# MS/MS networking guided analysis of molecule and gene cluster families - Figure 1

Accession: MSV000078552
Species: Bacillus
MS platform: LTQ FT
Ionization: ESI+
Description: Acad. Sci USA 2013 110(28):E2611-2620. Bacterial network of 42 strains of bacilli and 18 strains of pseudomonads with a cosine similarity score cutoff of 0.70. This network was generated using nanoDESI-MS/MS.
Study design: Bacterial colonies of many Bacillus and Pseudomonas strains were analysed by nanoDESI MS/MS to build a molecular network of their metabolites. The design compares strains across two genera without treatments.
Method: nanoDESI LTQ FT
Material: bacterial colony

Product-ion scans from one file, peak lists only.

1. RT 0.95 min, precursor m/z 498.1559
M/Z | int
335.202 | 216
350.118 | 167
351.267 | 205
369.219 | 193
378.201 | 187
383.307 | 165
453.259 | 250
479.277 | 885
480.217 | 999
481.201 | 437

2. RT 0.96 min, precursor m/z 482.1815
M/Z | int
140.132 | 245
319.157 | 340
320.236 | 190
366.351 | 144
437.293 | 255
438.238 | 235
463.259 | 833
464.265 | 999
465.232 | 286
472.201 | 191

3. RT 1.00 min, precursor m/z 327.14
M/Z | int
156.107 | 232
211.157 | 147
216.118 | 151
226.214 | 202
264.232 | 142
281.250 | 151
290.187 | 142
308.177 | 999
309.210 | 424
317.830 | 152

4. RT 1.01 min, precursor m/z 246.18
M/Z | int
129.137 | 212
158.064 | 42
175.220 | 53
189.152 | 102
227.187 | 26
229.217 | 999
230.207 | 72

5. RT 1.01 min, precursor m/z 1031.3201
M/Z | int
705.291 | 109
849.302 | 112
867.299 | 496
868.297 | 41
909.454 | 107
968.465 | 50
969.284 | 999
970.427 | 164
1010.374 | 92
1011.443 | 155

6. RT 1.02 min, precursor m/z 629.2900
M/Z | int
305.092 | 215
466.333 | 233
467.269 | 506
509.256 | 341
569.039 | 999
570.233 | 307
610.297 | 824
611.231 | 552
612.171 | 189
618.974 | 246

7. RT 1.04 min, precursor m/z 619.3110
M/Z | int
396.393 | 143
438.240 | 156
517.376 | 999
518.394 | 126
527.409 | 243
582.274 | 156
600.299 | 870
601.258 | 679
602.210 | 118
609.306 | 176

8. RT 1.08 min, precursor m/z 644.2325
M/Z | int
481.167 | 302
496.375 | 111
512.102 | 160
528.344 | 275
554.568 | 145
585.233 | 131
599.383 | 287
625.379 | 999
626.255 | 519
627.208 | 237

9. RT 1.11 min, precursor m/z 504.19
M/Z | int
162.149 | 219
180.153 | 361
306.180 | 119
324.217 | 254
342.276 | 428
468.277 | 245
485.479 | 370
486.265 | 999
493.965 | 115
495.453 | 117

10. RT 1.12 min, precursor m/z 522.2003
M/Z | int
162.055 | 207
180.160 | 999
181.087 | 594
353.294 | 621
390.254 | 622
443.060 | 184
505.269 | 395
506.289 | 268
514.193 | 211
515.083 | 186

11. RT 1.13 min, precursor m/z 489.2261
M/Z | int
272.169 | 180
300.116 | 310
357.371 | 185
413.329 | 348
444.337 | 200
452.227 | 169
470.257 | 999
471.250 | 810
472.246 | 207
479.476 | 429

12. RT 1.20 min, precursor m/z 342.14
M/Z | int
144.158 | 104
180.166 | 688
222.165 | 64
288.127 | 34
306.175 | 159
323.167 | 99
324.161 | 999
325.184 | 114
326.316 | 46
333.248 | 39
